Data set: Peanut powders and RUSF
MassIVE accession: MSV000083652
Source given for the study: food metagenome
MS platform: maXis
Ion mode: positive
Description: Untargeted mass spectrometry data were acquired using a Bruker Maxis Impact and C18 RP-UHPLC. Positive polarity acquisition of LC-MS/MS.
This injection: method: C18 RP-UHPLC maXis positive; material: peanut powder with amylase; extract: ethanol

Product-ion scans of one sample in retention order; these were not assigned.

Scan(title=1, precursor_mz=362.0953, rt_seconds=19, peaks=[
    (305.083, 100),
    (279.035, 110),
    (272.062, 126),
    (261.024, 182),
    (203.049, 999),
    (191.038, 206),
    (185.040, 283),
    (182.029, 188),
    (170.996, 101),
    (161.025, 94),
    (158.995, 120),
    (152.019, 106),
    (97.028, 128),
    (85.026, 99)
])

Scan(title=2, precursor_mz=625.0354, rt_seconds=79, peaks=[
    (623.033, 184),
    (622.029, 999),
    (558.017, 40),
    (540.005, 109),
    (477.987, 41),
    (475.994, 26),
    (455.986, 24),
    (393.969, 26)
])

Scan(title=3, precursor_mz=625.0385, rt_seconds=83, peaks=[
    (623.031, 186),
    (622.028, 999),
    (558.015, 38),
    (540.005, 110),
    (477.989, 40),
    (475.993, 22),
    (455.985, 25),
    (393.970, 27)
])

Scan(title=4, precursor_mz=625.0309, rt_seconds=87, peaks=[
    (623.032, 172),
    (622.029, 999),
    (558.015, 35),
    (540.006, 122),
    (477.989, 46),
    (475.993, 23),
    (393.969, 28)
])

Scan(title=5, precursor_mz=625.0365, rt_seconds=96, peaks=[
    (623.033, 178),
    (622.029, 999),
    (558.018, 33),
    (540.005, 117),
    (477.989, 40),
    (455.989, 21),
    (393.969, 20)
])

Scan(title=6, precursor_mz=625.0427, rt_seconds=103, peaks=[
    (623.031, 188),
    (622.029, 999),
    (558.018, 31),
    (540.005, 115),
    (477.989, 42),
    (475.992, 29),
    (393.969, 25)
])

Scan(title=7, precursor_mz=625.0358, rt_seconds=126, peaks=[
    (623.032, 175),
    (622.029, 999),
    (558.018, 40),
    (540.006, 133),
    (477.989, 44),
    (475.993, 24),
    (455.987, 26),
    (393.970, 29)
])

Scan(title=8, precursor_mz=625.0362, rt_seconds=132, peaks=[
    (623.031, 179),
    (622.029, 999),
    (558.016, 38),
    (540.005, 116),
    (477.989, 42),
    (475.994, 25),
    (455.987, 20),
    (393.969, 21)
])

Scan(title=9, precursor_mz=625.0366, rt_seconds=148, peaks=[
    (623.032, 182),
    (622.029, 999),
    (558.015, 33),
    (540.005, 104),
    (477.987, 38),
    (475.994, 23),
    (393.970, 25)
])

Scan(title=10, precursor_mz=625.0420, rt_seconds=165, peaks=[
    (623.031, 176),
    (622.029, 999),
    (558.018, 37),
    (540.006, 118),
    (477.990, 41),
    (393.969, 26)
])

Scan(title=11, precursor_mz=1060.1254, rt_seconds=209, peaks=[
    (644.012, 133),
    (622.030, 31),
    (440.105, 277),
    (439.098, 999),
    (277.046, 322)
])

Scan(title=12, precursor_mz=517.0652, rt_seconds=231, peaks=[
    (365.041, 76),
    (363.039, 436),
    (356.050, 203),
    (346.029, 124),
    (345.026, 637),
    (334.038, 169),
    (333.033, 767),
    (328.016, 160),
    (327.016, 716),
    (316.029, 104),
    (315.023, 618),
    (310.006, 103),
    (309.003, 999),
    (271.059, 152)
])

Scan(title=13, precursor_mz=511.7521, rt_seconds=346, peaks=[
    (500.748, 229),
    (500.243, 414),
    (491.740, 119),
    (491.238, 121),
    (481.086, 999),
    (425.096, 170),
    (407.083, 125),
    (335.029, 263),
    (279.036, 202),
    (275.004, 168),
    (261.026, 529),
    (201.005, 142),
    (175.148, 124),
    (170.996, 134)
])

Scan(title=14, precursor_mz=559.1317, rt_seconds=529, peaks=[
    (559.132, 999),
    (301.209, 94),
    (281.044, 44),
    (128.953, 40)
])

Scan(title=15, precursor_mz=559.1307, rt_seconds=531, peaks=[
    (559.130, 999),
    (517.328, 29),
    (226.948, 27),
    (216.922, 44),
    (158.963, 37),
    (128.954, 36)
])

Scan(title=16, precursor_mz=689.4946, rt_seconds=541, peaks=[
    (689.497, 999),
    (409.255, 65),
    (354.235, 44),
    (353.224, 167),
    (226.948, 64),
    (216.924, 62),
    (184.070, 69),
    (128.955, 40),
    (90.976, 39)
])

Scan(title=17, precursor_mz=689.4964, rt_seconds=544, peaks=[
    (689.497, 999),
    (687.487, 34),
    (409.255, 55),
    (353.230, 43),
    (226.950, 41),
    (216.925, 32),
    (184.077, 26),
    (158.961, 35),
    (128.952, 24)
])

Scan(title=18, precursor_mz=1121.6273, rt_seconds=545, peaks=[
    (1121.628, 999),
    (843.399, 50),
    (226.949, 67)
])

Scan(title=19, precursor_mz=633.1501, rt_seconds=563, peaks=[
    (633.149, 999),
    (357.073, 28),
    (283.262, 37)
])

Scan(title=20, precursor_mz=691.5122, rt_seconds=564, peaks=[
    (691.511, 999),
    (689.492, 126),
    (635.149, 54),
    (634.168, 59),
    (409.258, 51),
    (353.227, 71),
    (226.950, 88)
])

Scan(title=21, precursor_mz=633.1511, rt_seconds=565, peaks=[
    (633.149, 999),
    (631.466, 43),
    (630.528, 35),
    (311.295, 41),
    (226.951, 78),
    (128.951, 46)
])

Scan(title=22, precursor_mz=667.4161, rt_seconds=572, peaks=[
    (665.476, 60),
    (622.417, 123),
    (621.415, 136),
    (601.435, 86),
    (600.430, 306),
    (599.429, 999),
    (599.325, 50),
    (336.924, 54),
    (312.291, 75),
    (311.294, 172),
    (283.269, 51),
    (264.924, 60),
    (158.963, 54)
])

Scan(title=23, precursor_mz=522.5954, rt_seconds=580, peaks=[
    (522.598, 999),
    (482.286, 54),
    (481.282, 117),
    (252.874, 35),
    (242.842, 42),
    (184.885, 94),
    (128.952, 65)
])

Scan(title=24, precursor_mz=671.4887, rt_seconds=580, peaks=[
    (671.488, 999),
    (669.425, 63),
    (391.247, 62),
    (336.220, 50),
    (335.215, 122),
    (283.262, 46),
    (274.875, 39),
    (226.947, 44),
    (216.920, 46),
    (184.888, 73)
])

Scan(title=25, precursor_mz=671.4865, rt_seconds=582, peaks=[
    (671.487, 999),
    (669.343, 62),
    (668.618, 49),
    (391.246, 89),
    (335.214, 95),
    (200.948, 45)
])

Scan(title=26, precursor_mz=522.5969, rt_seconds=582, peaks=[
    (522.598, 999),
    (483.295, 87),
    (482.288, 206),
    (481.284, 790),
    (298.344, 83),
    (226.948, 32),
    (184.886, 62),
    (179.064, 32),
    (128.951, 34)
])

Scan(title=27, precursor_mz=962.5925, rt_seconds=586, peaks=[
    (962.591, 999),
    (736.531, 44),
    (684.353, 16),
    (683.363, 117),
    (682.354, 29),
    (681.347, 82),
    (226.950, 14),
    (158.962, 16)
])

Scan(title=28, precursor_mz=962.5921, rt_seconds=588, peaks=[
    (962.591, 999),
    (800.520, 24),
    (799.526, 22),
    (737.541, 41),
    (736.539, 78),
    (684.362, 20),
    (683.363, 94),
    (681.348, 85),
    (352.895, 23)
])

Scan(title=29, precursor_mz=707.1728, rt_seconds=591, peaks=[
    (707.169, 999),
    (310.837, 47),
    (277.130, 52),
    (216.924, 74),
    (200.949, 75),
    (158.958, 54)
])

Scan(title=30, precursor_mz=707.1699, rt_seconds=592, peaks=[
    (707.169, 999),
    (346.780, 24),
    (342.765, 23),
    (284.813, 27),
    (252.875, 29),
    (226.950, 24),
    (200.952, 43),
    (164.007, 21)
])

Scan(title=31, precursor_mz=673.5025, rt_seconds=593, peaks=[
    (673.503, 999),
    (671.492, 184),
    (337.236, 73),
    (242.854, 52),
    (200.947, 118)
])

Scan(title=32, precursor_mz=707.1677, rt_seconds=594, peaks=[
    (707.170, 999),
    (200.947, 64),
    (184.885, 66),
    (128.953, 50)
])

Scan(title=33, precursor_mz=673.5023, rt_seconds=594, peaks=[
    (673.501, 999),
    (671.484, 38),
    (446.717, 28),
    (393.263, 50),
    (338.235, 47),
    (337.236, 110),
    (284.811, 37),
    (264.927, 35),
    (226.950, 45),
    (200.955, 40)
])

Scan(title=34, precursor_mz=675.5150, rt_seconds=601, peaks=[
    (675.516, 999),
    (673.499, 838),
    (395.277, 49),
    (392.244, 42),
    (342.768, 44),
    (339.253, 36),
    (284.809, 35),
    (226.948, 65),
    (209.079, 37),
    (200.951, 87),
    (184.888, 92),
    (158.961, 58)
])

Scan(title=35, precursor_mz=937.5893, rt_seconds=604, peaks=[
    (937.585, 999),
    (797.548, 28),
    (681.350, 43),
    (245.076, 24),
    (242.844, 26),
    (226.947, 29)
])

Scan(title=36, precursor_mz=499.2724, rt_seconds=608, peaks=[
    (499.272, 999),
    (497.378, 155),
    (256.267, 51),
    (226.949, 101),
    (209.077, 75),
    (195.096, 57),
    (185.887, 65),
    (184.886, 191),
    (158.960, 123),
    (90.974, 166)
])

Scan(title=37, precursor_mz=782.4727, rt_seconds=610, peaks=[
    (782.470, 999),
    (505.249, 25),
    (504.246, 54),
    (502.233, 49),
    (439.218, 68),
    (437.213, 53),
    (378.821, 19),
    (337.273, 21),
    (325.212, 41),
    (323.199, 24),
    (226.948, 25),
    (216.922, 26),
    (185.988, 46),
    (167.977, 82)
])

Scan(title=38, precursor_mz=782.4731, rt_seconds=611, peaks=[
    (782.469, 999),
    (779.562, 18),
    (504.248, 86),
    (503.222, 14),
    (502.227, 62),
    (440.232, 21),
    (439.220, 49),
    (437.213, 54),
    (325.208, 53),
    (323.193, 44),
    (226.948, 26),
    (225.068, 16),
    (185.988, 60),
    (167.977, 86)
])

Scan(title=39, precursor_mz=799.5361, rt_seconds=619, peaks=[
    (799.535, 404),
    (797.539, 22),
    (796.545, 46),
    (783.572, 35),
    (782.567, 38),
    (737.474, 33),
    (614.491, 36),
    (613.484, 90),
    (521.304, 70),
    (519.290, 76),
    (185.076, 39),
    (184.071, 999)
])

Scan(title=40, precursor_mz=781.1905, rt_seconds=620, peaks=[
    (781.189, 999),
    (779.512, 25),
    (778.601, 30),
    (504.233, 31),
    (502.230, 27),
    (356.062, 29),
    (355.076, 28),
    (330.247, 26),
    (226.948, 50),
    (216.920, 58),
    (200.948, 28),
    (167.978, 51)
])

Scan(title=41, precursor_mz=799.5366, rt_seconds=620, peaks=[
    (799.541, 289),
    (797.488, 26),
    (796.549, 26),
    (782.567, 47),
    (737.470, 28),
    (614.482, 26),
    (613.488, 34),
    (599.492, 40),
    (541.107, 35),
    (521.315, 32),
    (326.893, 23),
    (226.950, 29),
    (185.073, 31),
    (184.071, 999)
])

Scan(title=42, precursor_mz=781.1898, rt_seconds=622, peaks=[
    (781.192, 999),
    (779.514, 76),
    (535.291, 55),
    (284.809, 74),
    (226.951, 156),
    (216.918, 100),
    (185.990, 78),
    (184.067, 61),
    (167.980, 56)
])

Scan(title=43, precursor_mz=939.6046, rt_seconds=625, peaks=[
    (939.605, 999),
    (684.369, 36),
    (683.377, 52),
    (226.952, 63)
])

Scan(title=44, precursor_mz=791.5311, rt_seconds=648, peaks=[
    (791.529, 999),
    (615.500, 43),
    (536.291, 63),
    (535.286, 59),
    (511.286, 68),
    (388.845, 38),
    (352.902, 37),
    (352.802, 36),
    (226.949, 101),
    (217.033, 38),
    (216.920, 184),
    (200.952, 52),
    (158.962, 126)
])

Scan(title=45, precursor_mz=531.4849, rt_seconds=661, peaks=[
    (531.486, 999),
    (529.462, 21),
    (529.415, 35),
    (529.371, 18),
    (226.949, 68),
    (216.925, 18),
    (200.949, 36),
    (175.951, 14),
    (158.962, 148),
    (90.975, 101)
])

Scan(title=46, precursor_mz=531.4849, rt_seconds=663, peaks=[
    (531.484, 999),
    (529.402, 53),
    (529.371, 32),
    (226.951, 203),
    (200.948, 37),
    (158.962, 399),
    (123.042, 28),
    (90.974, 115)
])

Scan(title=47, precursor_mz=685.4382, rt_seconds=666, peaks=[
    (685.436, 999),
    (683.442, 110),
    (243.947, 60),
    (237.108, 95),
    (226.949, 358),
    (218.921, 84),
    (216.923, 172),
    (209.079, 77),
    (206.890, 59),
    (200.951, 82),
    (184.885, 69),
    (158.960, 199),
    (123.037, 50)
])

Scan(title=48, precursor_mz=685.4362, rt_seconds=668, peaks=[
    (685.435, 999),
    (683.501, 49),
    (683.441, 70),
    (627.532, 68),
    (243.941, 78),
    (237.103, 70),
    (226.950, 370),
    (218.915, 161),
    (216.920, 265),
    (206.888, 70),
    (181.081, 64),
    (158.965, 164),
    (90.976, 54)
])

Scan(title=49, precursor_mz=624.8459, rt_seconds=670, peaks=[
    (623.034, 151),
    (622.028, 999),
    (558.018, 41),
    (540.004, 126),
    (477.985, 34),
    (475.993, 26),
    (415.969, 27),
    (393.969, 26),
    (226.951, 56),
    (216.921, 39),
    (158.961, 26),
    (90.974, 29)
])

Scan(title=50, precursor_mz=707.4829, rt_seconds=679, peaks=[
    (705.481, 32),
    (669.402, 32),
    (641.498, 120),
    (640.498, 421),
    (639.606, 24),
    (639.494, 999),
    (639.404, 24),
    (336.924, 35),
    (325.215, 31),
    (226.949, 158),
    (216.920, 78),
    (200.950, 191),
    (158.961, 73),
    (90.973, 33)
])

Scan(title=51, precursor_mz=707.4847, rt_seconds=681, peaks=[
    (707.485, 37),
    (642.511, 22),
    (641.505, 115),
    (640.500, 531),
    (639.497, 999),
    (336.923, 29),
    (226.952, 119),
    (216.920, 57),
    (200.949, 145),
    (158.960, 38),
    (90.975, 42)
])

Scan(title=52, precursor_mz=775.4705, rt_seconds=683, peaks=[
    (641.497, 107),
    (640.497, 651),
    (639.498, 999),
    (336.923, 68),
    (226.948, 231),
    (216.919, 85),
    (200.951, 225),
    (181.083, 47),
    (158.960, 63)
])

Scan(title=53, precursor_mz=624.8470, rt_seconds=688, peaks=[
    (623.033, 137),
    (622.028, 999),
    (558.012, 24),
    (540.008, 107),
    (477.989, 46),
    (475.994, 25),
    (455.988, 22),
    (393.970, 24),
    (226.947, 98),
    (218.919, 29),
    (216.919, 63),
    (200.950, 29),
    (158.962, 62),
    (90.976, 31)
])

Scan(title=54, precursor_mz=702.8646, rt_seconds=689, peaks=[
    (700.628, 56),
    (699.590, 36),
    (640.493, 31),
    (639.496, 104),
    (430.908, 40),
    (362.923, 204),
    (294.940, 48),
    (243.938, 35),
    (226.949, 999),
    (216.922, 83),
    (200.946, 65),
    (158.962, 257),
    (90.976, 115)
])

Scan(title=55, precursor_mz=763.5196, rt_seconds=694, peaks=[
    (488.874, 42),
    (420.883, 102),
    (362.926, 87),
    (352.897, 168),
    (284.906, 45),
    (226.950, 643),
    (218.918, 131),
    (217.047, 37),
    (216.921, 218),
    (200.948, 94),
    (158.960, 136),
    (102.070, 67),
    (101.069, 999),
    (90.976, 63)
])

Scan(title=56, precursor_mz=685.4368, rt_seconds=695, peaks=[
    (685.437, 999)
])

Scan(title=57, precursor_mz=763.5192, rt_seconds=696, peaks=[
    (420.883, 101),
    (362.916, 45),
    (354.888, 54),
    (352.897, 230),
    (294.930, 38),
    (226.949, 725),
    (218.917, 102),
    (216.923, 345),
    (200.950, 118),
    (158.960, 172),
    (123.040, 40),
    (102.072, 86),
    (101.069, 999),
    (90.975, 44)
])

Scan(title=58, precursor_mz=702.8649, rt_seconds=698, peaks=[
    (430.923, 49),
    (362.924, 146),
    (294.944, 30),
    (243.938, 28),
    (228.957, 24),
    (227.948, 31),
    (226.949, 999),
    (216.921, 86),
    (211.088, 28),
    (200.951, 94),
    (158.962, 171),
    (90.975, 81)
])

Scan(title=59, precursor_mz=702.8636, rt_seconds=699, peaks=[
    (699.581, 26),
    (569.276, 23),
    (430.913, 42),
    (362.923, 161),
    (343.220, 23),
    (294.935, 53),
    (227.952, 34),
    (226.949, 999),
    (216.920, 39),
    (200.950, 58),
    (158.962, 263),
    (90.975, 72)
])

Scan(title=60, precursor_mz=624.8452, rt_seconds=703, peaks=[
    (623.035, 127),
    (622.028, 999),
    (558.019, 36),
    (540.003, 81),
    (477.992, 31),
    (475.988, 29),
    (455.991, 22),
    (352.898, 23),
    (226.949, 143),
    (216.920, 65),
    (200.949, 46),
    (158.961, 121)
])

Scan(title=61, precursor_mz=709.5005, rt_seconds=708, peaks=[
    (707.488, 52),
    (707.154, 28),
    (643.520, 103),
    (642.518, 499),
    (641.514, 999),
    (559.517, 40),
    (367.155, 28),
    (243.939, 41),
    (227.957, 30),
    (226.950, 185),
    (216.917, 39),
    (200.950, 191),
    (158.960, 63),
    (90.975, 47)
])

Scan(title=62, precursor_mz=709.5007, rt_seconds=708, peaks=[
    (643.517, 128),
    (642.516, 562),
    (641.512, 999),
    (641.413, 24),
    (559.521, 42),
    (397.183, 29),
    (336.923, 53),
    (226.948, 152),
    (216.922, 56),
    (207.096, 23),
    (200.950, 105),
    (158.962, 88),
    (90.971, 35)
])

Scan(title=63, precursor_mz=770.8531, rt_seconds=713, peaks=[
    (641.514, 47),
    (430.908, 152),
    (363.935, 34),
    (362.924, 244),
    (294.938, 87),
    (227.954, 53),
    (226.950, 999),
    (216.916, 39),
    (200.949, 60),
    (158.962, 236),
    (90.974, 51)
])

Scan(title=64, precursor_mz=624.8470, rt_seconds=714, peaks=[
    (623.029, 157),
    (622.028, 999),
    (558.021, 29),
    (540.007, 121),
    (477.986, 48),
    (455.991, 31),
    (393.970, 29),
    (352.894, 28),
    (331.957, 27),
    (226.951, 148),
    (216.920, 104),
    (200.948, 44),
    (158.961, 82),
    (90.975, 27)
])

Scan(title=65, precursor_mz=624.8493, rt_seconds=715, peaks=[
    (623.034, 138),
    (622.029, 999),
    (558.020, 29),
    (540.999, 25),
    (540.002, 88),
    (475.991, 28),
    (455.982, 26),
    (226.950, 161),
    (218.917, 44),
    (216.921, 144),
    (200.952, 73),
    (158.964, 67),
    (123.040, 25),
    (90.975, 47)
])

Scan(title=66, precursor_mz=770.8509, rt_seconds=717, peaks=[
    (642.522, 26),
    (641.511, 42),
    (498.896, 30),
    (430.914, 215),
    (362.924, 320),
    (312.003, 26),
    (294.939, 82),
    (226.949, 999),
    (221.117, 32),
    (216.921, 53),
    (200.944, 51),
    (181.079, 47),
    (158.962, 243),
    (90.975, 68)
])

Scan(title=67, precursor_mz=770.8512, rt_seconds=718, peaks=[
    (498.910, 23),
    (430.909, 143),
    (363.929, 37),
    (362.925, 138),
    (294.936, 44),
    (227.953, 56),
    (226.949, 999),
    (218.912, 31),
    (216.920, 53),
    (200.950, 45),
    (158.962, 138),
    (132.987, 23),
    (123.044, 25),
    (90.973, 44)
])

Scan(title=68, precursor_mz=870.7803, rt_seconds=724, peaks=[
    (566.893, 41),
    (464.889, 42),
    (430.912, 269),
    (362.925, 295),
    (294.938, 76),
    (227.952, 54),
    (226.949, 999),
    (200.952, 118),
    (198.993, 43),
    (158.963, 96)
])

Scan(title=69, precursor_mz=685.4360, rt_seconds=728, peaks=[
    (685.436, 999),
    (683.635, 35),
    (343.217, 23),
    (243.940, 35),
    (226.951, 134),
    (216.918, 22),
    (179.070, 32),
    (158.964, 65),
    (140.067, 18),
    (123.040, 19),
    (103.014, 17),
    (90.974, 26)
])

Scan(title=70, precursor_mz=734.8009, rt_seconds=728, peaks=[
    (362.927, 161),
    (243.943, 47),
    (227.953, 51),
    (226.949, 999),
    (200.949, 31),
    (158.962, 446),
    (90.974, 92)
])

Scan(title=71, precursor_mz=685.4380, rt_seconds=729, peaks=[
    (685.437, 999),
    (683.629, 29),
    (683.581, 20),
    (683.519, 17),
    (343.220, 22),
    (243.942, 19),
    (226.950, 135),
    (216.919, 73),
    (175.952, 28),
    (158.961, 60),
    (135.001, 18),
    (132.986, 18),
    (104.990, 24),
    (90.975, 29)
])

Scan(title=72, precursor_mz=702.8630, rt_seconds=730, peaks=[
    (430.907, 48),
    (362.924, 137),
    (294.937, 88),
    (227.951, 42),
    (226.949, 999),
    (200.949, 28),
    (158.961, 242),
    (90.976, 35)
])

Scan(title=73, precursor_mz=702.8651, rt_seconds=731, peaks=[
    (430.913, 43),
    (362.923, 180),
    (294.934, 52),
    (227.954, 41),
    (226.949, 999),
    (158.962, 216),
    (90.974, 54)
])

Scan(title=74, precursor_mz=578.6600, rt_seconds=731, peaks=[
    (578.660, 999),
    (576.406, 62),
    (575.420, 183),
    (575.318, 57),
    (445.245, 57),
    (409.212, 55),
    (377.236, 77),
    (251.122, 65),
    (243.938, 82),
    (226.948, 264),
    (184.888, 77),
    (175.028, 96),
    (158.960, 115),
    (107.965, 59)
])

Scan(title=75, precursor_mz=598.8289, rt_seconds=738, peaks=[
    (597.323, 50),
    (596.379, 56),
    (312.322, 58),
    (295.144, 64),
    (237.105, 73),
    (226.949, 999),
    (200.953, 122),
    (195.097, 51),
    (191.027, 49),
    (181.082, 68),
    (163.068, 52),
    (158.963, 551),
    (132.984, 86),
    (90.974, 249)
])

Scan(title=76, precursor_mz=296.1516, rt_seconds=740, peaks=[
    (237.105, 108),
    (226.948, 120),
    (223.094, 54),
    (179.066, 180),
    (162.997, 52),
    (158.962, 195),
    (91.978, 76),
    (90.975, 999)
])

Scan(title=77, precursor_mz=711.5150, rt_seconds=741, peaks=[
    (645.528, 97),
    (644.532, 510),
    (643.528, 999),
    (643.466, 47),
    (421.239, 45),
    (336.921, 46),
    (243.941, 71),
    (226.950, 227),
    (216.920, 85),
    (209.080, 48),
    (200.951, 141),
    (158.964, 131),
    (123.038, 39),
    (90.974, 69)
])

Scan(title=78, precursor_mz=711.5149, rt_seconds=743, peaks=[
    (708.523, 49),
    (645.541, 148),
    (644.533, 382),
    (643.525, 999),
    (437.194, 63),
    (336.925, 37),
    (226.949, 153),
    (216.919, 115),
    (200.952, 102),
    (158.961, 197),
    (90.976, 138)
])

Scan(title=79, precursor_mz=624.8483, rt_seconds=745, peaks=[
    (623.029, 134),
    (622.029, 999),
    (558.015, 38),
    (540.004, 80),
    (477.986, 43),
    (475.995, 25),
    (455.990, 35),
    (415.974, 25),
    (331.956, 31),
    (226.948, 113),
    (218.921, 27),
    (216.920, 44),
    (200.949, 65),
    (158.962, 65)
])

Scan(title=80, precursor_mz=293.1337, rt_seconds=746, peaks=[
    (293.133, 70),
    (237.108, 165),
    (235.092, 65),
    (226.950, 106),
    (221.114, 42),
    (207.099, 43),
    (179.064, 44),
    (158.961, 328),
    (123.040, 57),
    (90.975, 999)
])

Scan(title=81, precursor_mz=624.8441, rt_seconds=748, peaks=[
    (623.028, 206),
    (622.028, 999),
    (558.021, 31),
    (540.006, 86),
    (477.989, 31),
    (475.987, 40),
    (393.960, 21),
    (352.897, 24),
    (226.949, 156),
    (218.919, 22),
    (216.920, 75),
    (200.949, 79),
    (158.963, 62),
    (90.976, 26)
])

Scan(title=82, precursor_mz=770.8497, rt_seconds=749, peaks=[
    (498.901, 22),
    (430.912, 100),
    (363.926, 26),
    (362.923, 167),
    (294.938, 54),
    (226.949, 999),
    (158.961, 132),
    (90.975, 38)
])

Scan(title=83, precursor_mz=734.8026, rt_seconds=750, peaks=[
    (669.540, 60),
    (430.914, 58),
    (362.925, 233),
    (298.967, 64),
    (294.934, 83),
    (243.937, 55),
    (227.953, 47),
    (226.950, 999),
    (216.922, 60),
    (158.961, 291),
    (132.984, 44),
    (90.975, 72)
])

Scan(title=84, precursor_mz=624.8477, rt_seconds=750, peaks=[
    (623.032, 163),
    (622.030, 999),
    (621.421, 38),
    (558.025, 22),
    (540.007, 99),
    (477.992, 51),
    (455.983, 42),
    (226.949, 155),
    (216.921, 54),
    (200.949, 49),
    (158.961, 59),
    (148.977, 21),
    (123.040, 25),
    (90.975, 46)
])

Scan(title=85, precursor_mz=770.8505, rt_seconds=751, peaks=[
    (498.901, 22),
    (430.911, 139),
    (363.924, 24),
    (362.925, 243),
    (294.937, 92),
    (228.954, 21),
    (227.951, 31),
    (226.950, 999),
    (158.961, 186),
    (90.976, 32)
])

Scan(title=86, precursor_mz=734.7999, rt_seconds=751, peaks=[
    (430.914, 68),
    (362.928, 101),
    (226.949, 999),
    (216.927, 33),
    (189.047, 34),
    (181.084, 45),
    (158.962, 201)
])

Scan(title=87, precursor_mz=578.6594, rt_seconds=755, peaks=[
    (578.663, 999),
    (576.415, 54),
    (575.403, 188),
    (309.127, 53),
    (267.119, 52),
    (238.953, 53),
    (237.105, 59),
    (226.952, 152),
    (204.025, 50),
    (158.964, 188),
    (90.975, 118)
])

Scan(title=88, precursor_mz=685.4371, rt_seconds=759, peaks=[
    (685.437, 999),
    (683.608, 23),
    (683.428, 48),
    (309.164, 24),
    (277.145, 18),
    (275.084, 23),
    (243.939, 42),
    (237.110, 21),
    (226.949, 188),
    (216.921, 22),
    (181.080, 38),
    (158.961, 88),
    (90.974, 30)
])

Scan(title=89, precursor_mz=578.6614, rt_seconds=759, peaks=[
    (578.657, 999),
    (576.425, 120),
    (576.371, 53),
    (575.411, 90),
    (379.206, 58),
    (226.951, 328),
    (223.089, 66),
    (175.032, 111),
    (163.072, 58),
    (158.963, 129),
    (137.055, 51),
    (123.040, 51),
    (107.970, 62),
    (90.975, 186)
])

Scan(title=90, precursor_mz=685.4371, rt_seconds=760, peaks=[
    (685.436, 999),
    (683.634, 33),
    (683.432, 41),
    (683.357, 21),
    (682.418, 19),
    (348.979, 25),
    (343.221, 29),
    (243.942, 28),
    (226.950, 106),
    (216.920, 18),
    (158.963, 83),
    (90.975, 30)
])

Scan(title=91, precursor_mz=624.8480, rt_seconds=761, peaks=[
    (623.035, 178),
    (622.030, 999),
    (621.420, 24),
    (558.011, 29),
    (540.005, 107),
    (477.989, 55),
    (475.987, 28),
    (393.968, 35),
    (226.949, 167),
    (218.918, 39),
    (216.919, 51),
    (200.952, 45),
    (158.964, 53),
    (90.974, 30)
])
